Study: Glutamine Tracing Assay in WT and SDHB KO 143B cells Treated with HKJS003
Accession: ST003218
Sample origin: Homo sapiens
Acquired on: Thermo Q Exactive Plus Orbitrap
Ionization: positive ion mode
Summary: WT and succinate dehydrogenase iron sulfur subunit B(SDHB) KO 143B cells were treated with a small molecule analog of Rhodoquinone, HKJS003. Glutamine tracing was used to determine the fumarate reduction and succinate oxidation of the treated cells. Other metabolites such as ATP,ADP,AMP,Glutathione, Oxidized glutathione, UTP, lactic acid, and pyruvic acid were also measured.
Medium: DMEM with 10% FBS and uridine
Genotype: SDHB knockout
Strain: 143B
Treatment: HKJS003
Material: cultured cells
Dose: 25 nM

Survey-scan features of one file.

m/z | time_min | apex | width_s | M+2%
112.112 | 0.07 | 8.3e4 | 13 | -
128.144 | 0.10 | 2.1e5 | 12 | -
126.128 | 0.10 | 1.3e5 | 10 | -
83.086 | 0.10 | 8.1e4 | 10 | -
109.102 | 0.10 | 7.7e4 | 15 | -
180.175 | 0.10 | 2.0e4 | 10 | -
136.062 | 0.17 | 3.5e5 | 7 | -
105.045 | 0.17 | 8.4e4 | 6 | -
760.220 | 0.20 | 2.2e4 | 16 | -
200.201 | 0.20 | 2.0e4 | 13 | -
107.071 | 0.20 | 1.9e4 | 22 | -
494.566 | 0.24 | 1.9e4 | 15 | -
187.144 | 0.24 | 1.9e4 | 18 | -
131.978 | 0.24 | 1.9e4 | 12 | -
105.045 | 0.29 | 8.3e4 | 7 | -
790.588 | 0.29 | 2.4e4 | 45 | -
208.063 | 0.29 | 2.4e4 | 12 | -
207.070 | 0.29 | 2.1e4 | 20 | -
476.324 | 0.29 | 2.1e4 | 28 | -
123.092 | 0.32 | 2.0e4 | 20 | -
183.186 | 0.34 | 2.3e4 | 9 | -
230.175 | 0.34 | 2.2e4 | 16 | -
644.495 | 0.34 | 2.1e4 | 28 | -
228.269 | 0.34 | 2.1e4 | 12 | -
217.162 | 0.34 | 1.9e4 | 10 | -
149.096 | 0.34 | 1.9e4 | 26 | -
108.081 | 0.37 | 3.4e4 | 28 | -
246.109 | 0.37 | 2.6e4 | 13 | -
207.059 | 0.37 | 1.9e4 | 19 | -
141.066 | 0.39 | 2.5e4 | 28 | -
168.102 | 0.39 | 2.1e4 | 50 | -
214.099 | 0.39 | 2.1e4 | 19 | -
259.190 | 0.39 | 1.9e4 | 31 | -
394.209 | 0.42 | 2.2e4 | 26 | -
81.045 | 0.44 | 2.1e5 | 25 | -
105.045 | 0.44 | 7.0e4 | 10 | -
124.059 | 0.44 | 2.2e4 | 12 | -
113.060 | 0.44 | 2.1e4 | 20 | -
178.115 | 0.44 | 2.0e4 | 18 | -
130.154 | 0.46 | 9.2e4 | 29 | -
118.082 | 0.49 | 4.6e4 | 31 | -
222.112 | 0.49 | 2.4e4 | 16 | -
202.108 | 0.49 | 2.2e4 | 20 | -
115.095 | 0.49 | 1.8e4 | 29 | -
136.062 | 0.51 | 3.7e5 | 31 | -
217.162 | 0.51 | 2.4e4 | 26 | -
387.137 | 0.51 | 2.2e4 | 28 | -
120.066 | 0.51 | 1.8e4 | 29 | -
122.060 | 0.54 | 2.3e4 | 19 | -
150.113 | 0.54 | 1.8e4 | 13 | -
226.180 | 0.56 | 2.3e4 | 12 | -
127.073 | 0.56 | 2.3e4 | 26 | -
380.223 | 0.56 | 1.8e4 | 35 | -
118.091 | 0.59 | 4.6e4 | 56 | -
122.085 | 0.59 | 2.4e4 | 47 | -
192.102 | 0.59 | 1.8e4 | 10 | -
279.102 | 0.59 | 1.8e4 | 9 | -
192.122 | 0.61 | 2.4e4 | 44 | -
150.078 | 0.61 | 2.2e4 | 40 | -
81.045 | 0.64 | 2.1e5 | 13 | -
168.113 | 0.64 | 2.5e4 | 64 | -
494.566 | 0.64 | 2.1e4 | 15 | -
326.280 | 0.64 | 1.8e4 | 15 | -
142.098 | 0.66 | 3.1e4 | 95 | -
205.086 | 0.66 | 2.1e4 | 10 | -
137.108 | 0.66 | 2.0e4 | 23 | -
93.041 | 0.66 | 1.8e4 | 16 | -
138.103 | 0.68 | 1.8e4 | 20 | -
183.186 | 0.71 | 2.8e4 | 22 | -
130.168 | 0.71 | 2.6e4 | 34 | -
167.118 | 0.71 | 2.1e4 | 45 | -
175.090 | 0.73 | 2.4e4 | 15 | -
200.201 | 0.73 | 2.1e4 | 13 | -
100.040 | 0.73 | 2.0e4 | 25 | -
124.112 | 0.76 | 2.8e4 | 16 | -
235.181 | 0.76 | 2.4e4 | 29 | -
141.066 | 0.76 | 2.1e4 | 7 | -
105.074 | 0.76 | 2.0e4 | 7 | -
208.063 | 0.76 | 1.9e4 | 26 | -
272.222 | 0.76 | 1.8e4 | 13 | -
136.062 | 0.81 | 3.9e5 | 20 | -
473.305 | 0.81 | 2.7e4 | 45 | -
422.258 | 0.81 | 2.1e4 | 16 | -
230.175 | 0.81 | 1.9e4 | 15 | -
160.097 | 0.81 | 1.8e4 | 26 | -
213.233 | 0.81 | 1.8e4 | 19 | -
138.055 | 0.83 | 2.3e4 | 47 | -
207.070 | 0.83 | 2.2e4 | 34 | -
170.129 | 0.83 | 2.0e4 | 66 | -
72.081 | 0.85 | 2.3e5 | 44 | -
130.154 | 0.85 | 1.4e5 | 37 | -
74.095 | 0.85 | 4.9e4 | 41 | -
118.082 | 0.85 | 4.2e4 | 70 | -
208.181 | 0.85 | 2.3e4 | 16 | -
228.123 | 0.85 | 1.9e4 | 25 | -
130.163 | 0.88 | 1.4e5 | 35 | -
130.144 | 0.88 | 3.7e4 | 16 | -
237.185 | 0.88 | 2.0e4 | 37 | -
105.045 | 0.90 | 8.9e4 | 16 | -
159.100 | 0.90 | 2.7e4 | 76 | -
165.102 | 0.90 | 2.7e4 | 101 | -
130.111 | 0.90 | 2.5e4 | 47 | -
169.097 | 0.90 | 2.0e4 | 7 | -
128.954 | 0.93 | 1.8e5 | 50 | -
78.956 | 0.93 | 2.4e4 | 75 | -
209.165 | 0.93 | 2.3e4 | 20 | -
200.165 | 0.93 | 2.1e4 | 28 | -
248.237 | 0.93 | 2.0e4 | 10 | -
393.298 | 0.93 | 2.0e4 | 29 | -
131.156 | 0.95 | 8.5e4 | 61 | -
600.468 | 0.95 | 4.2e4 | 13 | -
644.494 | 0.95 | 2.3e4 | 25 | -
101.060 | 0.95 | 2.0e4 | 54 | -
214.253 | 0.98 | 2.2e4 | 15 | -
81.045 | 1.00 | 2.2e5 | 37 | -
130.179 | 1.00 | 2.8e4 | 23 | -
199.133 | 1.00 | 2.1e4 | 37 | -
198.149 | 1.00 | 2.0e4 | 13 | -
95.061 | 1.03 | 3.1e5 | 67 | -
130.164 | 1.03 | 1.6e5 | 56 | -
105.045 | 1.03 | 8.9e4 | 12 | -
130.169 | 1.03 | 5.8e4 | 25 | -
130.147 | 1.03 | 4.5e4 | 16 | -
118.091 | 1.03 | 4.1e4 | 42 | -
130.139 | 1.03 | 2.8e4 | 19 | -
268.032 | 1.03 | 2.5e4 | 72 | -
314.325 | 1.03 | 2.4e4 | 60 | -
79.022 | 1.03 | 2.3e4 | 16 | -
107.071 | 1.03 | 2.2e4 | 53 | -
135.081 | 1.03 | 2.1e4 | 23 | -
214.180 | 1.03 | 2.0e4 | 19 | -
150.128 | 1.03 | 1.9e4 | 32 | -
130.154 | 1.05 | 1.7e5 | 37 | -
130.207 | 1.05 | 2.7e4 | 40 | -
198.185 | 1.05 | 2.4e4 | 81 | -
175.090 | 1.05 | 2.0e4 | 31 | -
417.377 | 1.05 | 1.9e4 | 16 | -
130.166 | 1.07 | 6.8e4 | 56 | -
130.173 | 1.07 | 4.9e4 | 19 | -
150.113 | 1.07 | 2.7e4 | 20 | -
152.082 | 1.07 | 2.7e4 | 28 | -
163.075 | 1.07 | 2.6e4 | 67 | -
139.988 | 1.07 | 2.5e4 | 38 | -
476.324 | 1.07 | 2.3e4 | 7 | -
170.081 | 1.07 | 2.0e4 | 18 | -
256.264 | 1.07 | 1.9e4 | 10 | -
139.123 | 1.10 | 2.2e5 | 34 | -
130.173 | 1.10 | 2.8e4 | 48 | -
213.123 | 1.12 | 3.1e4 | 66 | -
272.258 | 1.12 | 2.5e4 | 54 | -
207.018 | 1.12 | 2.4e4 | 31 | -
494.566 | 1.12 | 2.2e4 | 13 | -
133.076 | 1.12 | 1.9e4 | 19 | -
251.201 | 1.15 | 2.7e4 | 42 | -
172.147 | 1.15 | 2.2e4 | 32 | -
160.097 | 1.15 | 1.9e4 | 7 | -
154.134 | 1.15 | 1.9e4 | 18 | -
222.112 | 1.17 | 3.8e4 | 50 | -
150.078 | 1.17 | 2.6e4 | 48 | -
153.091 | 1.17 | 2.6e4 | 31 | -
305.269 | 1.17 | 2.3e4 | 53 | -
136.062 | 1.20 | 3.8e5 | 12 | -
148.994 | 1.20 | 4.9e4 | 70 | -
167.082 | 1.20 | 2.3e4 | 32 | -
184.079 | 1.20 | 1.8e4 | 9 | -
129.139 | 1.22 | 2.9e4 | 72 | -
600.468 | 1.22 | 2.8e4 | 18 | -
473.305 | 1.22 | 2.6e4 | 18 | -
202.108 | 1.22 | 2.4e4 | 61 | -
213.233 | 1.22 | 2.2e4 | 10 | -
167.118 | 1.25 | 2.5e4 | 42 | -
138.055 | 1.27 | 2.6e4 | 16 | -
170.154 | 1.27 | 2.0e4 | 29 | -
157.989 | 1.29 | 9.0e4 | 54 | -
158.986 | 1.29 | 3.5e4 | 73 | -
123.092 | 1.29 | 2.2e4 | 35 | -
200.238 | 1.29 | 1.8e4 | 23 | -
760.220 | 1.32 | 3.3e4 | 57 | -
126.128 | 1.32 | 2.7e4 | 50 | -
136.062 | 1.34 | 4.0e5 | 12 | -
122.085 | 1.34 | 2.7e4 | 37 | -
192.122 | 1.34 | 2.3e4 | 9 | -
230.175 | 1.34 | 2.3e4 | 38 | -
192.945 | 1.34 | 2.3e4 | 34 | -
187.144 | 1.34 | 1.8e4 | 9 | -
118.091 | 1.37 | 4.2e4 | 29 | -
343.131 | 1.37 | 2.9e4 | 67 | -
659.514 | 1.37 | 2.7e4 | 57 | -
106.087 | 1.37 | 2.3e4 | 18 | -
339.264 | 1.37 | 2.2e4 | 18 | -
169.097 | 1.37 | 2.1e4 | 38 | -
279.232 | 1.37 | 1.9e4 | 7 | -
135.081 | 1.39 | 2.4e4 | 9 | -
393.298 | 1.39 | 2.4e4 | 34 | -
184.133 | 1.39 | 2.1e4 | 28 | -
123.941 | 1.42 | 3.4e4 | 37 | -
119.049 | 1.42 | 2.1e4 | 9 | -
537.395 | 1.42 | 2.0e4 | 34 | -
185.117 | 1.42 | 1.9e4 | 9 | -
496.421 | 1.44 | 2.6e4 | 12 | -
124.112 | 1.44 | 2.2e4 | 16 | -
140.126 | 1.44 | 2.2e4 | 28 | -
147.055 | 1.46 | 2.9e4 | 108 | -
222.149 | 1.46 | 2.5e4 | 51 | -
160.076 | 1.46 | 2.3e4 | 22 | -
200.201 | 1.46 | 2.3e4 | 28 | -
105.074 | 1.46 | 2.2e4 | 32 | -
200.128 | 1.46 | 2.1e4 | 44 | -
174.113 | 1.49 | 3.4e4 | 81 | -
133.080 | 1.49 | 2.9e4 | 42 | -
214.253 | 1.49 | 2.6e4 | 42 | -
184.181 | 1.49 | 2.6e4 | 25 | -
144.066 | 1.49 | 2.4e4 | 60 | -
324.217 | 1.49 | 2.3e4 | 31 | -
279.101 | 1.49 | 2.0e4 | 50 | -
275.258 | 1.49 | 1.9e4 | 23 | -
136.076 | 1.51 | 3.3e4 | 79 | -
552.636 | 1.51 | 2.3e4 | 12 | -
167.082 | 1.51 | 2.3e4 | 10 | -
161.096 | 1.54 | 2.9e4 | 105 | -
133.064 | 1.54 | 2.8e4 | 63 | -
153.066 | 1.54 | 2.7e4 | 18 | -
138.103 | 1.54 | 2.1e4 | 22 | -
168.113 | 1.54 | 2.0e4 | 26 | -
136.062 | 1.56 | 3.9e5 | 9 | -
72.081 | 1.56 | 2.1e5 | 32 | -
74.099 | 1.56 | 3.6e4 | 29 | -
192.122 | 1.56 | 2.7e4 | 18 | -
207.070 | 1.56 | 2.3e4 | 23 | -
220.170 | 1.56 | 2.3e4 | 35 | -
149.096 | 1.56 | 2.1e4 | 10 | -
220.206 | 1.56 | 1.8e4 | 15 | -
95.061 | 1.59 | 2.9e5 | 25 | -
206.154 | 1.59 | 1.1e5 | 57 | -
163.123 | 1.59 | 2.7e4 | 7 | -
132.081 | 1.59 | 2.4e4 | 70 | -
209.165 | 1.59 | 2.4e4 | 20 | -
334.303 | 1.59 | 2.0e4 | 23 | -
237.196 | 1.61 | 2.3e5 | 63 | -
405.200 | 1.61 | 3.6e4 | 51 | -
385.178 | 1.61 | 3.2e4 | 38 | -
305.269 | 1.61 | 2.1e4 | 20 | -
156.113 | 1.61 | 2.0e4 | 19 | -
458.348 | 1.61 | 2.0e4 | 18 | -
130.154 | 1.64 | 7.0e4 | 63 | -
148.097 | 1.64 | 4.4e4 | 89 | -
235.080 | 1.64 | 2.7e4 | 100 | -
254.070 | 1.64 | 1.9e4 | 15 | -
664.458 | 1.64 | 1.8e4 | 12 | -
130.164 | 1.66 | 8.4e4 | 42 | -
225.173 | 1.66 | 3.4e4 | 29 | -
178.131 | 1.66 | 2.3e4 | 19 | -
473.305 | 1.68 | 2.7e4 | 29 | -
185.165 | 1.68 | 2.6e4 | 32 | -
100.040 | 1.68 | 2.3e4 | 60 | -
105.045 | 1.71 | 8.9e4 | 25 | -
123.092 | 1.71 | 2.3e4 | 12 | -
126.078 | 1.71 | 2.2e4 | 12 | -
182.118 | 1.71 | 2.1e4 | 42 | -
180.138 | 1.71 | 1.9e4 | 21 | -
120.066 | 1.71 | 1.9e4 | 35 | -
107.967 | 1.73 | 1.0e5 | 86 | -
146.165 | 1.73 | 9.4e4 | 51 | -
105.063 | 1.73 | 3.3e4 | 76 | -
78.956 | 1.73 | 3.2e4 | 16 | -
198.149 | 1.73 | 2.0e4 | 9 | -
128.954 | 1.76 | 2.1e5 | 44 | -
130.155 | 1.76 | 7.3e4 | 7 | -
319.055 | 1.76 | 3.3e4 | 60 | -
175.090 | 1.76 | 3.0e4 | 23 | -
138.055 | 1.76 | 2.4e4 | 20 | -
150.027 | 1.76 | 2.2e4 | 9 | -
153.077 | 1.76 | 2.0e4 | 16 | -
160.901 | 1.76 | 1.9e4 | 7 | -
119.049 | 1.78 | 2.5e4 | 13 | -
256.264 | 1.78 | 2.0e4 | 25 | -
417.377 | 1.81 | 2.2e4 | 16 | -
659.514 | 1.83 | 2.3e4 | 10 | -
251.201 | 1.85 | 2.7e4 | 38 | -
96.064 | 1.85 | 2.0e4 | 29 | -
385.274 | 1.88 | 2.3e5 | 9 | -
792.577 | 1.88 | 1.7e5 | 4 | -
884.543 | 1.88 | 5.8e4 | 7 | -
775.549 | 1.88 | 5.4e4 | 12 | -
767.567 | 1.88 | 5.4e4 | 6 | -
182.191 | 1.88 | 3.9e4 | 28 | -
387.290 | 1.88 | 3.3e4 | 6 | -
208.133 | 1.88 | 2.5e4 | 92 | -
520.355 | 1.90 | 2.5e5 | 6 | -
838.560 | 1.90 | 2.3e5 | 9 | -
313.274 | 1.90 | 1.6e5 | 9 | -
577.520 | 1.90 | 1.3e5 | 10 | -
311.258 | 1.90 | 1.2e5 | 9 | -
840.572 | 1.90 | 1.1e5 | 9 | -
812.545 | 1.90 | 8.9e4 | 9 | -
605.551 | 1.90 | 8.3e4 | 6 | -
814.560 | 1.90 | 7.2e4 | 6 | -
337.274 | 1.90 | 6.0e4 | 6 | -
74.099 | 1.90 | 4.1e4 | 22 | -
904.591 | 1.93 | 2.7e5 | 9 | -
627.535 | 1.93 | 2.3e5 | 9 | 29
790.564 | 1.93 | 2.1e5 | 7 | -
762.529 | 1.93 | 2.1e5 | 7 | 53
788.546 | 1.93 | 1.9e5 | 9 | 63
625.519 | 1.93 | 1.7e5 | 7 | -
902.575 | 1.93 | 1.5e5 | 9 | -
603.535 | 1.93 | 1.5e5 | 9 | -
836.545 | 1.93 | 9.4e4 | 9 | -
492.324 | 1.93 | 7.0e4 | 7 | -
887.563 | 1.93 | 6.9e4 | 6 | -
885.548 | 1.93 | 6.8e4 | 7 | -
364.342 | 1.93 | 6.7e4 | 7 | -
575.504 | 1.93 | 6.2e4 | 6 | -
475.298 | 1.93 | 4.4e4 | 6 | -
708.512 | 1.95 | 4.3e5 | 10 | 11
750.543 | 1.95 | 3.4e5 | 9 | -
748.527 | 1.95 | 3.1e5 | 9 | -
880.588 | 1.95 | 1.4e5 | 10 | -
776.556 | 1.95 | 1.1e5 | 9 | -
538.520 | 1.95 | 9.0e4 | 10 | -
87.510 | 1.95 | 8.6e4 | 16 | -
882.600 | 1.95 | 8.0e4 | 13 | -
680.481 | 1.98 | 4.3e5 | 10 | 10
768.553 | 1.98 | 3.3e5 | 12 | -
752.558 | 1.98 | 2.1e5 | 13 | 28
716.523 | 1.98 | 1.6e5 | 12 | -
794.568 | 1.98 | 1.4e5 | 16 | -
740.522 | 1.98 | 1.4e5 | 13 | -
742.537 | 1.98 | 1.1e5 | 14 | -
722.510 | 1.98 | 1.0e5 | 10 | -
778.575 | 1.98 | 1.0e5 | 14 | -
774.543 | 1.98 | 6.9e4 | 6 | -
371.101 | 1.98 | 6.2e4 | 6 | -
536.504 | 1.98 | 5.8e4 | 7 | -
728.558 | 1.98 | 5.3e4 | 7 | -
554.177 | 1.98 | 5.0e4 | 9 | -
830.569 | 2.00 | 3.1e5 | 13 | -
279.159 | 2.00 | 2.7e5 | 16 | -
854.569 | 2.00 | 2.7e5 | 10 | -
190.050 | 2.00 | 2.6e5 | 9 | -
856.585 | 2.00 | 2.2e5 | 12 | -
84.397 | 2.00 | 1.8e5 | 6 | -
860.617 | 2.00 | 1.6e5 | 10 | -
792.554 | 2.00 | 1.5e5 | 10 | -
81.506 | 2.00 | 1.5e5 | 6 | -
87.398 | 2.00 | 1.4e5 | 19 | -
796.583 | 2.00 | 1.3e5 | 14 | -
858.598 | 2.00 | 1.2e5 | 14 | -
702.541 | 2.00 | 9.3e4 | 10 | -
244.191 | 2.00 | 8.0e4 | 12 | -
113.133 | 2.00 | 7.0e4 | 6 | -
167.034 | 2.00 | 6.5e4 | 7 | -
92.509 | 2.00 | 5.5e4 | 7 | -
756.589 | 2.00 | 5.3e4 | 7 | -
816.588 | 2.00 | 5.1e4 | 9 | -
363.310 | 2.00 | 4.6e4 | 9 | -
742.575 | 2.02 | 3.4e5 | 16 | -
820.621 | 2.02 | 3.1e5 | 14 | -
804.553 | 2.02 | 2.4e5 | 12 | -
818.605 | 2.02 | 2.2e5 | 14 | -
82.956 | 2.02 | 1.9e5 | 7 | -
87.176 | 2.02 | 1.6e5 | 13 | -
778.538 | 2.02 | 1.3e5 | 10 | -
89.842 | 2.02 | 1.2e5 | 10 | -
816.640 | 2.02 | 1.2e5 | 25 | -
338.342 | 2.02 | 1.1e5 | 10 | -
449.349 | 2.02 | 1.1e5 | 9 | -
84.284 | 2.02 | 1.1e5 | 14 | -
226.180 | 2.02 | 9.8e4 | 13 | -
862.631 | 2.02 | 9.7e4 | 14 | -
212.118 | 2.02 | 9.1e4 | 92 | -
86.952 | 2.02 | 9.0e4 | 12 | -
85.399 | 2.02 | 7.3e4 | 10 | -
81.617 | 2.02 | 7.3e4 | 13 | -
690.507 | 2.02 | 6.9e4 | 7 | -
87.623 | 2.02 | 6.8e4 | 14 | -
90.066 | 2.02 | 6.4e4 | 7 | -
826.593 | 2.02 | 6.2e4 | 6 | -
297.084 | 2.02 | 5.6e4 | 6 | -
89.618 | 2.02 | 5.4e4 | 7 | -
85.846 | 2.02 | 5.2e4 | 16 | -
712.558 | 2.02 | 4.8e4 | 9 | -
257.149 | 2.02 | 4.0e4 | 10 | -
84.621 | 2.05 | 3.6e5 | 17 | -
87.511 | 2.05 | 3.0e5 | 16 | -
754.538 | 2.05 | 2.6e5 | 14 | -
822.635 | 2.05 | 2.5e5 | 16 | -
800.616 | 2.05 | 2.2e5 | 20 | -
770.567 | 2.05 | 1.5e5 | 16 | -
79.841 | 2.05 | 1.5e5 | 13 | -
710.551 | 2.05 | 1.4e5 | 14 | -
84.732 | 2.05 | 1.3e5 | 19 | -
81.393 | 2.05 | 1.2e5 | 16 | -
776.581 | 2.05 | 1.1e5 | 12 | -
798.598 | 2.05 | 1.1e5 | 16 | -
83.067 | 2.05 | 9.2e4 | 22 | -
87.287 | 2.05 | 8.5e4 | 14 | -
728.522 | 2.05 | 8.1e4 | 10 | -
79.953 | 2.05 | 7.2e4 | 12 | -
740.557 | 2.05 | 7.2e4 | 10 | -
